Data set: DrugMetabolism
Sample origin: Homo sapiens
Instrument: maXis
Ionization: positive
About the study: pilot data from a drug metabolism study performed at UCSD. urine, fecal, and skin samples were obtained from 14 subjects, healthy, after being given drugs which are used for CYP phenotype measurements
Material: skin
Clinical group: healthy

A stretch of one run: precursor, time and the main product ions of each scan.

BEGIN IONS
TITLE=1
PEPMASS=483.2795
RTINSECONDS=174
481.241 87
480.261 15
480.225 13
367.172 27
353.159 12
349.091 12
345.137 11
337.105 16
324.119 11
313.148 11
281.128 19
276.151 12
265.161 26
249.112 35
221.138 37
210.116 64
199.122 11
188.102 43
177.111 72
177.084 16
172.088 11
170.110 11
166.090 43
153.089 10
144.074 100
133.083 93
126.097 11
89.055 76
END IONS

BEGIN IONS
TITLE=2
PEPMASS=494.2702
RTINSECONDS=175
494.270 100
492.271 3
492.198 3
491.768 5
491.257 10
491.223 3
476.223 6
475.214 12
457.201 9
445.207 5
439.174 3
427.189 3
337.101 3
336.127 3
334.140 7
222.136 3
221.135 4
199.127 3
177.109 5
166.088 4
155.096 11
146.090 4
142.092 3
137.057 5
133.083 23
124.079 3
102.062 6
89.053 8
END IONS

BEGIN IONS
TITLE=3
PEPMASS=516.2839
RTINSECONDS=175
516.283 100
514.278 3
513.782 5
513.277 8
505.788 1
463.253 1
410.128 1
357.666 1
309.147 3
307.153 4
306.139 2
305.141 2
305.103 2
298.168 1
283.178 1
277.114 1
270.097 1
262.111 1
249.124 1
233.137 1
233.084 3
232.206 1
232.128 2
188.102 1
185.147 1
144.075 3
133.082 4
131.065 1
END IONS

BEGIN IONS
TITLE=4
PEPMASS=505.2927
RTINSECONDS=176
505.285 20
503.248 16
494.799 22
459.125 18
313.059 81
296.062 17
295.112 19
295.048 100
293.136 21
267.056 26
265.170 24
254.149 26
233.073 39
232.128 36
221.138 23
210.115 43
197.014 17
188.101 36
177.112 74
175.088 26
166.088 56
155.096 21
144.073 29
133.084 69
133.059 17
131.067 16
124.079 17
89.055 93
END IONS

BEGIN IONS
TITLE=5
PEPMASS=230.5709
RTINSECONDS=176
225.061 14
215.021 34
207.053 15
197.011 37
181.035 5
179.000 18
163.025 12
160.989 11
150.060 10
149.056 15
145.013 7
106.031 5
105.029 100
END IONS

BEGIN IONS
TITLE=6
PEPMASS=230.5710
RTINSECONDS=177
225.064 14
215.021 40
207.054 18
197.010 33
181.036 9
178.999 19
163.025 10
160.989 12
150.062 8
149.057 24
145.014 5
106.032 5
105.029 100
END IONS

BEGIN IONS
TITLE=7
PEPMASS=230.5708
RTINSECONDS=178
225.064 8
215.021 26
207.054 17
207.029 6
197.012 36
193.152 6
181.035 5
178.999 27
169.147 5
163.027 17
160.990 20
150.061 11
149.055 19
145.011 5
118.998 7
106.033 7
105.028 100
100.987 5
END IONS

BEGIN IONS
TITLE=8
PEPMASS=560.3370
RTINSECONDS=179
558.326 11
558.289 14
557.311 18
516.318 12
351.208 15
351.176 30
349.164 13
337.111 16
335.145 12
321.166 12
265.168 30
251.162 11
243.149 26
234.077 13
233.078 25
221.140 61
199.123 15
190.118 13
178.112 12
177.109 91
155.096 16
134.083 16
133.082 100
124.077 30
117.087 11
111.071 11
102.065 25
89.054 64
END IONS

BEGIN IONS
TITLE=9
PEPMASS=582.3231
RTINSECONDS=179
582.324 100
580.343 5
579.821 5
579.311 8
571.334 2
549.831 2
433.224 1
421.142 2
418.138 2
398.248 2
357.131 1
355.117 1
351.176 2
338.109 1
337.103 3
315.074 1
313.075 1
276.162 1
267.162 1
267.123 1
229.074 2
210.114 2
188.101 5
177.106 1
166.089 3
144.073 1
133.082 7
89.054 2
END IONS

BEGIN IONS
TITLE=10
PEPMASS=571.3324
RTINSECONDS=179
571.332 38
569.335 28
568.798 15
568.300 20
375.202 14
365.179 14
365.133 88
363.140 14
361.168 13
359.151 16
309.061 22
289.135 17
285.069 15
265.167 17
254.140 37
247.060 18
233.076 16
232.129 45
221.140 49
210.113 46
188.105 75
178.112 24
177.110 36
166.089 81
153.080 15
144.073 42
133.084 100
89.055 77
END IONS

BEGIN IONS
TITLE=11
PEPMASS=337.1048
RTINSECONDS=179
337.104 100
335.182 18
335.110 2
321.170 1
263.073 1
221.073 1
195.027 1
186.060 1
181.051 2
END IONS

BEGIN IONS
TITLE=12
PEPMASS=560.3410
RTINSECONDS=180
558.255 10
558.224 12
557.258 10
503.307 11
419.232 10
360.124 10
351.183 46
351.133 11
349.161 17
338.111 28
337.105 100
335.157 11
309.162 14
305.139 18
255.126 10
254.158 9
247.063 11
235.096 11
233.072 21
221.140 31
199.125 11
177.110 54
166.091 14
146.089 15
133.084 71
131.072 10
102.064 15
89.056 26
END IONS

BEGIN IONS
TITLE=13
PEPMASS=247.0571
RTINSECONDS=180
247.057 100
223.106 6
223.088 6
219.101 5
207.084 4
205.087 7
205.039 7
197.097 5
193.121 6
187.135 6
177.046 7
149.056 6
117.067 7
105.035 6
END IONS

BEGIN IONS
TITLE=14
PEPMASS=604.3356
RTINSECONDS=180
604.338 100
602.349 5
602.319 4
602.264 2
601.838 7
601.324 10
593.845 5
593.341 2
590.257 3
450.143 2
377.151 4
365.197 2
365.142 4
337.108 7
336.185 3
335.190 3
303.124 3
291.156 3
291.094 3
276.152 3
221.133 3
177.111 10
167.070 3
165.087 4
155.096 3
133.081 11
131.069 3
89.054 7
END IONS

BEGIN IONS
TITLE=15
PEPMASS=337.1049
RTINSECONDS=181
337.105 100
335.181 25
319.212 2
317.179 1
317.095 1
291.074 1
221.077 2
195.036 1
151.110 1
133.061 1
END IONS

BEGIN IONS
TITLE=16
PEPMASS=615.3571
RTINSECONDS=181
615.358 19
613.336 13
613.220 20
612.374 13
611.834 24
525.719 12
491.279 14
447.267 12
443.293 14
417.158 13
337.100 17
333.208 13
319.145 15
305.132 15
277.109 28
254.131 18
232.130 14
221.142 14
210.115 28
209.079 16
188.102 27
187.111 12
177.113 24
173.128 13
166.090 67
144.076 43
133.082 100
89.056 22
END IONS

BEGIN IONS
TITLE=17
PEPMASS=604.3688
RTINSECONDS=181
601.830 22
571.286 13
395.733 14
395.203 14
365.133 21
361.163 14
351.164 14
347.183 16
337.107 44
321.140 14
291.122 14
289.139 16
289.108 20
287.095 14
283.150 14
282.093 14
277.103 69
265.164 19
233.077 18
221.134 58
199.123 25
195.095 17
177.109 66
146.091 25
134.088 17
133.082 93
124.075 19
89.055 100
END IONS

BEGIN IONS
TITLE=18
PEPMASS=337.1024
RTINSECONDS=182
337.104 100
335.233 1
335.183 14
335.141 3
323.092 2
315.053 1
296.231 1
293.081 1
290.097 1
274.174 1
270.152 1
255.101 1
253.087 1
247.007 1
234.116 1
232.111 1
227.056 1
196.074 1
193.125 2
170.051 1
169.088 1
167.063 1
165.127 1
164.843 1
149.095 1
127.108 1
95.081 1
81.065 1
END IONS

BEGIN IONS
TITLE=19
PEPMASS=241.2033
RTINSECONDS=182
241.204 100
230.212 2
230.069 3
223.171 2
223.121 2
222.119 2
216.935 3
210.056 2
205.118 3
205.071 2
204.099 2
204.053 2
202.089 3
200.037 2
163.125 2
144.069 2
140.140 7
138.059 2
133.101 4
127.073 3
127.036 3
126.120 2
124.121 2
123.112 10
123.093 4
99.004 3
96.079 3
81.062 5
END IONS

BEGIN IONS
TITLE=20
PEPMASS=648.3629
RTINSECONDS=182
648.362 100
646.357 5
645.865 4
645.356 6
573.263 3
520.068 3
492.292 2
391.169 6
365.139 3
338.106 13
337.154 3
337.104 58
335.182 6
319.144 3
305.127 4
303.115 2
277.100 5
255.144 3
254.149 3
231.108 3
221.138 3
177.108 6
167.100 3
149.094 3
137.056 3
133.086 3
89.053 4
81.026 2
END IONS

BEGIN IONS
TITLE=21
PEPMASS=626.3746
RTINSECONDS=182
624.033 24
623.032 100
622.032 8
456.992 4
221.136 5
177.109 12
133.082 12
END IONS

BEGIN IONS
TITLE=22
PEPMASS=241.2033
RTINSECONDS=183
241.203 100
232.086 2
225.144 2
225.110 1
223.126 2
211.045 1
208.060 2
206.125 2
203.130 2
203.059 2
199.998 2
199.060 2
185.117 4
181.112 1
179.104 2
177.156 2
163.118 2
161.035 3
151.111 2
145.102 2
140.139 5
139.110 2
127.066 2
123.114 10
123.075 1
112.083 2
83.081 1
END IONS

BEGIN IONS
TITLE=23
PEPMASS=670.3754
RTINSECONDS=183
670.375 100
668.395 5
667.897 5
667.369 11
665.398 4
659.884 5
659.374 4
651.254 3
590.827 3
476.782 3
381.231 5
369.222 4
365.201 4
364.205 4
363.215 3
342.081 4
339.132 3
313.110 4
303.176 4
277.074 3
239.044 3
221.140 3
219.147 3
169.089 4
168.107 3
166.087 4
133.085 4
89.055 8
END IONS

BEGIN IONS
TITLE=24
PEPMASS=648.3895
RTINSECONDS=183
645.348 7
635.224 4
628.341 5
580.177 4
451.160 5
391.172 5
353.219 5
347.221 5
338.113 15
337.198 5
337.104 100
335.190 8
265.160 5
243.158 5
239.147 4
221.141 8
199.124 8
177.110 14
155.098 7
133.081 13
131.076 4
89.055 15
END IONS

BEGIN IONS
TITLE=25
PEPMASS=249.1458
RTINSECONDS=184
249.145 100
233.157 2
233.056 2
232.123 2
231.174 2
231.098 1
210.071 2
204.061 2
202.102 2
197.005 2
193.123 2
193.062 2
191.974 2
191.049 2
179.073 2
173.129 2
173.102 1
170.109 1
161.099 1
157.026 2
149.094 2
147.118 2
139.068 2
135.112 2
131.078 3
129.050 12
123.115 4
81.065 3
END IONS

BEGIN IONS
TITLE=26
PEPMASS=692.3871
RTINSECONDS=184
692.388 100
690.382 14
689.920 6
689.890 6
689.372 5
588.184 5
579.275 6
556.530 5
407.213 5
382.198 4
381.181 4
371.166 5
367.210 8
365.150 4
363.180 8
351.213 7
350.206 4
337.103 6
335.212 4
308.183 4
254.144 5
253.157 6
246.113 5
232.153 4
211.119 5
177.111 6
144.075 4
137.056 5
END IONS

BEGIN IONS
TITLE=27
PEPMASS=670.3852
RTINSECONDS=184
670.377 100
668.379 7
668.257 8
667.356 18
625.085 9
622.021 7
562.330 7
487.765 7
471.850 8
460.303 9
383.174 8
365.128 14
361.164 8
348.113 8
318.206 7
312.149 9
309.210 9
293.122 17
289.097 12
285.157 10
281.169 7
269.187 8
199.120 13
155.100 11
133.083 24
128.068 8
95.044 10
89.056 19
END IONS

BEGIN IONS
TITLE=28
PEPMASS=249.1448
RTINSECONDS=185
249.146 100
244.981 2
239.123 4
233.950 2
219.108 3
215.026 2
214.067 3
211.096 3
210.053 2
209.092 2
202.125 3
191.101 5
191.057 3
185.132 2
183.035 3
178.074 2
168.071 3
161.131 2
152.053 3
146.076 3
137.062 2
129.050 3
123.110 2
123.052 3
111.076 2
85.058 4
84.069 2
81.066 2
END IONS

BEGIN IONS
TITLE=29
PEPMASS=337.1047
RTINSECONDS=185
337.105 100
335.229 1
335.182 11
335.149 2
335.111 1
333.115 1
318.212 1
317.179 1
309.176 1
290.175 1
274.018 1
272.148 1
261.121 1
226.101 1
223.060 1
211.078 1
199.079 1
179.106 1
153.084 1
149.089 1
145.096 1
143.083 1
139.101 1
123.048 1
111.077 1
109.059 1
94.920 1
93.067 1
END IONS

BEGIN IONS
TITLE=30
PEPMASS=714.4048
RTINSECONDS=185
714.396 100
712.420 8
711.928 14
711.390 5
693.690 6
610.675 6
564.164 6
513.275 5
417.258 5
401.131 5
399.656 6
397.216 6
369.235 5
351.207 5
343.173 5
330.219 7
325.704 5
316.215 7
291.160 5
287.162 6
277.125 5
265.171 5
259.151 5
253.154 7
221.139 5
133.083 5
121.109 5
81.030 5
END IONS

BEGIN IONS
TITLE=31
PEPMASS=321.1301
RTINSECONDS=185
321.130 100
319.145 5
319.112 16
319.070 3
318.190 2
305.216 2
297.114 2
285.105 2
277.129 2
269.085 2
259.133 2
244.107 2
241.161 2
227.059 2
206.176 2
199.100 2
191.139 2
189.078 2
183.102 3
181.120 2
179.097 2
167.112 2
166.086 2
148.082 2
142.004 2
136.993 2
131.074 2
125.019 2
END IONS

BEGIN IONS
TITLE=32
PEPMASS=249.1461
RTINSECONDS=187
249.146 100
247.131 4
243.001 4
238.068 3
236.044 5
233.150 3
233.121 3
230.149 3
229.074 4
217.053 6
194.122 4
189.126 5
187.035 4
184.076 3
184.051 5
179.068 5
178.056 4
171.131 3
164.066 3
155.104 4
149.090 3
95.079 3
95.044 4
END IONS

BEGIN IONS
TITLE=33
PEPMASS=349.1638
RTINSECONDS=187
349.164 100
347.184 11
347.146 4
347.096 4
339.106 3
333.205 4
331.180 4
313.167 4
285.177 4
273.043 3
251.131 3
249.113 3
248.102 4
233.083 3
224.106 3
211.134 6
209.000 3
205.091 3
183.090 3
176.111 3
163.078 4
153.084 4
149.059 3
139.073 5
135.082 3
129.063 5
121.068 3
101.056 5
END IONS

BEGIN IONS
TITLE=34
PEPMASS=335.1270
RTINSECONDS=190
335.128 100
333.164 42
333.126 33
328.685 16
325.127 15
317.052 14
315.212 11
304.102 27
299.022 11
287.080 16
285.063 13
280.147 12
275.112 15
274.079 12
263.092 12
242.073 11
208.140 13
206.948 11
187.107 11
187.077 11
172.083 12
167.095 11
161.091 27
150.057 23
149.059 12
139.109 12
123.077 14
99.040 13
END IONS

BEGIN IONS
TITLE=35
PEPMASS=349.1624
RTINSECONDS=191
349.162 100
347.185 3
347.149 4
333.201 2
328.083 1
320.092 1
315.142 1
311.243 2
299.120 1
298.695 2
294.219 1
290.103 1
288.977 1
277.086 1
275.213 1
265.180 1
260.118 2
243.140 1
207.098 2
205.105 1
193.117 1
189.089 1
183.095 1
173.006 1
167.107 2
155.113 1
151.115 1
99.036 1
END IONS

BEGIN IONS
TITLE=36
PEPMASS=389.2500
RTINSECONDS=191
389.250 100
387.144 4
375.143 3
372.268 3
348.121 3
346.255 3
334.817 4
333.163 5
330.106 4
308.095 4
299.070 4
295.253 3
290.087 4
283.064 3
270.112 4
267.089 3
228.075 4
227.109 6
211.073 4
203.117 4
193.120 4
193.039 3
190.133 7
184.174 4
167.108 6
163.016 3
143.067 3
135.077 3
END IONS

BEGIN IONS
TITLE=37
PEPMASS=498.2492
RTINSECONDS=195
498.253 100
496.319 10
496.284 17
496.245 12
495.264 25
495.220 23
480.256 9
480.224 9
451.268 9
371.115 9
325.080 12
309.137 10
291.119 11
285.066 13
273.113 9
271.093 13
266.112 12
246.110 9
237.124 9
211.082 11
197.011 11
183.104 10
174.080 9
144.116 9
125.092 9
109.100 10
95.045 9
89.056 14
END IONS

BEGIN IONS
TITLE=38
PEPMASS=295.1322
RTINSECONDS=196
293.211 15
293.170 39
277.182 11
277.125 11
275.198 27
259.174 13
254.124 14
253.128 40
253.091 12
242.085 10
241.085 24
238.093 17
237.089 40
225.092 11
212.077 9
211.074 100
210.123 12
209.115 52
199.076 21
189.115 10
183.135 17
179.104 12
151.111 9
149.133 9
132.052 43
131.047 42
107.079 11
107.043 10
END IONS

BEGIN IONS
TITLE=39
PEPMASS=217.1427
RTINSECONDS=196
217.146 27
211.081 6
204.047 8
203.064 9
202.205 7
202.124 9
202.055 100
199.141 7
197.081 7
196.967 7
195.052 5
194.061 6
193.980 6
193.056 27
187.137 7
185.045 7
184.047 35
184.020 15
176.056 5
175.039 14
172.046 20
171.059 6
166.065 7
161.039 8
153.126 10
152.147 6
152.027 6
147.015 8
END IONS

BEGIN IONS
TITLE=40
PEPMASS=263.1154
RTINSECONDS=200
263.114 25
261.110 100
END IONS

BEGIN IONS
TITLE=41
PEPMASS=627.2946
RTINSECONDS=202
625.329 15
625.036 28
624.034 100
592.282 21
591.273 41
575.261 17
574.264 38
573.267 72
571.247 13
556.262 15
555.247 29
505.200 12
501.209 11
461.227 11
451.229 37
401.177 11
391.207 21
387.148 12
314.150 11
313.142 31
296.137 14
295.135 42
279.142 11
277.120 19
261.116 19
249.092 12
211.077 15
149.053 18
END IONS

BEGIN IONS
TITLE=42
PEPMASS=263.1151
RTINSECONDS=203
263.117 34
261.110 100
END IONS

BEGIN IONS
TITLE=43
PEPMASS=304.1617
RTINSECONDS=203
296.165 14
295.157 41
295.081 26
289.110 10
287.152 12
287.118 39
286.157 24
271.118 12
270.112 18
269.108 38
251.239 12
251.097 24
247.088 31
245.112 100
244.100 19
226.099 15
225.092 14
219.097 20
215.022 18
197.013 10
178.998 19
166.051 25
163.071 11
160.988 16
157.050 25
106.031 17
105.029 58
83.079 41
END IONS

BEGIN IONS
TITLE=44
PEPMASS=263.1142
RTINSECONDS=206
263.115 30
261.109 100
END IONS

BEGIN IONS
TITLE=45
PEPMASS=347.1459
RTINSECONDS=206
347.147 100
334.124 9
312.226 6
312.136 7
311.219 7
309.203 16
294.071 6
277.209 8
275.198 17
226.116 6
225.105 6
225.078 6
217.110 8
212.077 6
205.134 6
197.113 7
173.119 6
167.101 6
157.087 8
156.106 9
155.105 7
149.091 6
136.068 10
133.095 7
122.088 7
121.090 7
111.077 6
95.047 8
END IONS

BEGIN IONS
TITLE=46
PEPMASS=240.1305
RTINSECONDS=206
164.077 10
163.073 100
117.088 13
105.029 20
END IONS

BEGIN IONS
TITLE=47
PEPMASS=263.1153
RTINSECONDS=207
263.114 29
261.109 100
END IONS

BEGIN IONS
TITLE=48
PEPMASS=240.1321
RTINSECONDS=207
164.078 6
163.073 100
117.087 14
105.029 24
END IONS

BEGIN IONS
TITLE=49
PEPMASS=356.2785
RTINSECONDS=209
356.279 75
354.232 13
354.194 6
354.083 6
341.196 4
339.177 4
322.140 4
319.241 4
295.155 15
279.160 10
278.150 4
257.143 6
236.135 16
235.134 100
222.119 5
221.118 10
193.120 4
175.110 43
157.096 9
137.096 5
133.098 12
131.080 8
123.075 4
121.063 8
117.069 22
95.045 16
END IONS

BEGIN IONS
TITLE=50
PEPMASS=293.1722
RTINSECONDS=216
293.173 100
291.232 12
288.121 10
277.214 9
275.113 9
253.009 8
247.079 12
246.150 8
236.130 12
235.128 16
225.129 12
223.120 14
211.077 10
207.132 10
185.082 9
180.101 7
177.124 14
172.074 8
167.106 9
165.125 10
163.069 9
151.109 12
147.120 8
147.085 8
123.038 60
99.077 8
95.080 17
83.082 10
END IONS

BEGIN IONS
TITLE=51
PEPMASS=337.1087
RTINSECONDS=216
337.106 100
335.412 1
335.226 5
335.187 3
327.229 3
326.096 1
319.167 1
318.724 1
317.254 1
317.172 1
313.093 1
307.091 1
301.113 2
280.172 1
265.139 1
256.112 1
254.127 1
248.171 2
233.098 1
212.090 1
205.041 1
200.130 1
195.113 1
175.105 1
123.111 1
123.040 1
109.096 1
105.032 2
END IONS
